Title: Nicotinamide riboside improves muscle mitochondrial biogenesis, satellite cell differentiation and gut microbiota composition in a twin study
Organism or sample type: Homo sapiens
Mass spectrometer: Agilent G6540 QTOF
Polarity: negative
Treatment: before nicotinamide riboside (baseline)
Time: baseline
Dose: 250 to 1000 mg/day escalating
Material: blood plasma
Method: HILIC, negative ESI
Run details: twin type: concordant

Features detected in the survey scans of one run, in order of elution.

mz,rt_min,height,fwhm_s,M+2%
819.008,11.60,8.8e2,15,-
608.998,11.61,1.2e3,53,-
496.997,11.61,1.1e3,15,-
669.007,11.61,1.1e3,8,-
747.001,11.61,1.1e3,52,-
549.002,11.61,1.1e3,4,-
759.006,11.61,1.0e3,9,-
542.994,11.61,1.0e3,4,-
889.007,11.61,8.7e2,58,-
1015.006,11.61,8.3e2,17,-
259.001,11.62,1.1e3,4,-
881.005,11.62,9.5e2,20,-
487.001,11.63,1.2e3,8,-
410.995,11.63,1.2e3,37,-
348.993,11.63,1.1e3,12,-
803.004,11.63,1.0e3,7,-
316.990,11.63,1.0e3,3,-
701.006,11.63,1.0e3,8,-
808.999,11.63,1.0e3,7,-
678.996,11.63,9.0e2,6,-
1007.006,11.63,8.1e2,19,-
751.000,11.64,1.2e3,15,-
763.002,11.64,1.1e3,57,-
744.995,11.64,1.1e3,8,-
799.003,11.64,1.1e3,68,-
871.005,11.64,1.1e3,45,-
304.997,11.64,1.0e3,10,-
813.001,11.64,1.0e3,29,-
853.005,11.64,1.0e3,23,-
256.987,11.65,1.1e3,6,-
278.990,11.65,1.0e3,5,-
829.003,11.65,9.5e2,52,-
280.984,11.65,9.4e2,6,-
572.990,11.65,9.3e2,5,-
907.009,11.65,9.0e2,34,-
860.998,11.65,9.0e2,10,-
903.004,11.65,8.7e2,22,-
831.004,11.65,8.6e2,32,-
1011.007,11.65,8.1e2,7,-
614.993,11.66,1.1e3,6,-
378.994,11.66,1.0e3,4,-
262.996,11.66,1.0e3,9,-
945.007,11.66,9.9e2,18,-
310.995,11.66,9.5e2,3,-
937.012,11.66,8.6e2,18,-
923.006,11.66,8.6e2,26,-
474.996,11.67,1.2e3,35,-
723.003,11.67,1.1e3,27,-
713.003,11.67,1.0e3,52,-
785.006,11.67,9.0e2,12,-
429.001,11.68,1.2e3,6,-
659.001,11.68,1.1e3,20,-
636.993,11.68,1.1e3,8,-
795.008,11.68,9.7e2,29,-
710.995,11.68,9.6e2,9,-
320.997,11.69,1.3e3,9,-
632.994,11.69,9.8e2,6,-
286.987,11.69,9.8e2,7,-
845.005,11.69,9.2e2,9,-
925.005,11.69,8.8e2,7,-
595.002,11.70,1.2e3,19,-
282.995,11.70,8.9e2,8,-
331.000,11.70,8.7e2,7,-
797.011,11.70,8.7e2,6,-
364.993,11.71,1.3e3,17,-
683.003,11.71,1.1e3,31,-
679.005,11.71,1.0e3,12,-
642.999,11.71,1.0e3,4,-
737.001,11.71,1.0e3,31,-
336.995,11.71,9.4e2,4,-
462.999,11.72,1.2e3,13,-
524.997,11.72,1.2e3,24,-
304.987,11.72,1.2e3,7,-
703.001,11.72,1.1e3,35,-
352.995,11.72,1.0e3,9,-
843.000,11.72,9.9e2,6,-
917.008,11.72,9.3e2,34,-
947.008,11.72,8.9e2,22,-
310.987,11.72,8.4e2,3,-
552.996,11.73,1.2e3,18,-
883.002,11.73,1.2e3,26,-
665.004,11.73,1.1e3,21,-
775.005,11.73,9.4e2,20,-
366.999,11.73,9.3e2,3,-
293.175,11.73,8.1e2,8,-
703.003,11.74,1.2e3,26,-
283.001,11.74,1.1e3,8,-
627.003,11.74,1.1e3,8,-
841.011,11.74,9.6e2,4,-
620.994,11.74,9.1e2,4,-
783.005,11.74,9.0e2,20,-
948.999,11.74,8.2e2,13,-
582.998,11.75,1.3e3,46,-
729.002,11.75,1.1e3,18,-
334.991,11.75,1.1e3,15,-
851.014,11.75,8.4e2,5,-
933.006,11.75,8.4e2,32,-
983.013,11.75,8.1e2,11,-
791.005,11.76,1.2e3,42,-
426.992,11.76,1.2e3,38,-
815.005,11.76,1.0e3,33,-
370.993,11.76,9.9e2,5,-
312.990,11.76,8.9e2,10,-
1061.007,11.76,8.6e2,15,-
615.000,11.77,1.2e3,32,-
354.993,11.77,1.2e3,20,-
380.991,11.77,1.1e3,8,-
316.992,11.77,1.1e3,9,-
894.998,11.77,1.0e3,9,-
512.993,11.77,1.0e3,4,-
975.006,11.77,9.4e2,50,-
809.000,11.77,9.0e2,11,-
831.011,11.77,8.9e2,6,-
274.992,11.79,1.2e3,10,-
489.001,11.79,1.2e3,5,-
240.993,11.79,1.1e3,6,-
610.996,11.79,1.1e3,9,-
879.003,11.79,1.0e3,3,-
693.002,11.79,1.0e3,46,-
753.005,11.79,9.6e2,7,-
328.993,11.79,8.3e2,18,-
661.001,11.80,1.2e3,65,-
352.992,11.80,1.1e3,23,-
288.996,11.80,1.1e3,12,-
542.998,11.80,1.1e3,15,-
621.002,11.80,1.0e3,7,-
845.008,11.80,1.0e3,7,-
803.001,11.80,9.2e2,30,-
780.999,11.80,8.9e2,9,-
520.999,11.81,1.2e3,9,-
663.002,11.81,1.2e3,80,-
398.999,11.81,1.2e3,13,-
655.000,11.81,1.2e3,20,-
348.997,11.81,1.2e3,19,-
468.991,11.82,9.3e2,4,-
913.007,11.82,9.3e2,22,-
712.999,11.82,9.1e2,6,-
633.003,11.83,1.1e3,7,-
707.007,11.83,1.0e3,9,-
691.001,11.83,1.0e3,20,-
212.995,11.83,9.0e2,23,-
685.002,11.84,1.1e3,35,-
721.001,11.84,1.1e3,18,-
745.004,11.84,1.0e3,34,-
362.994,11.84,9.4e2,4,-
774.999,11.84,9.1e2,7,-
893.017,11.84,8.7e2,9,-
585.000,11.85,1.3e3,23,-
735.001,11.85,1.2e3,74,-
623.004,11.85,1.1e3,14,-
839.005,11.85,9.9e2,29,-
291.000,11.85,9.0e2,7,-
893.006,11.85,8.7e2,49,-
370.995,11.86,1.2e3,30,-
550.993,11.86,1.1e3,6,-
658.995,11.86,9.9e2,4,-
278.993,11.86,9.2e2,5,-
915.009,11.86,8.1e2,29,-
723.001,11.88,1.2e3,9,-
342.996,11.88,1.1e3,9,-
863.010,11.88,1.0e3,12,-
674.996,11.88,9.2e2,8,-
500.990,11.89,1.2e3,5,-
366.996,11.89,1.1e3,14,-
614.996,11.89,1.1e3,7,-
530.994,11.89,1.0e3,8,-
682.990,11.89,9.8e2,8,-
332.993,11.89,9.4e2,5,-
306.993,11.89,8.9e2,5,-
963.008,11.89,8.1e2,42,-
238.996,11.90,8.9e2,16,-
364.988,11.91,1.0e3,5,-
817.003,11.91,9.8e2,8,-
891.009,11.91,9.5e2,26,-
716.995,11.91,9.5e2,17,-
310.993,11.91,8.6e2,7,-
833.006,11.92,1.2e3,27,-
510.997,11.92,1.2e3,17,-
689.002,11.92,1.2e3,21,-
669.000,11.92,1.1e3,32,-
827.004,11.92,1.1e3,43,-
725.001,11.92,1.0e3,46,-
626.996,11.92,1.0e3,15,-
594.992,11.92,9.0e2,9,-
338.998,11.93,1.2e3,6,-
664.999,11.93,1.1e3,7,-
771.003,11.93,1.0e3,20,-
550.998,11.94,1.3e3,18,-
242.989,11.94,1.1e3,18,-
216.991,11.94,8.2e2,7,-
811.005,11.95,1.2e3,59,-
687.001,11.95,1.1e3,45,-
765.007,11.95,1.1e3,23,-
280.984,11.95,1.1e3,15,-
542.998,11.95,9.9e2,5,-
939.013,11.95,9.1e2,13,-
839.001,11.95,8.7e2,12,-
695.009,11.96,1.2e3,10,-
787.005,11.96,9.6e2,12,-
837.012,11.96,8.6e2,7,-
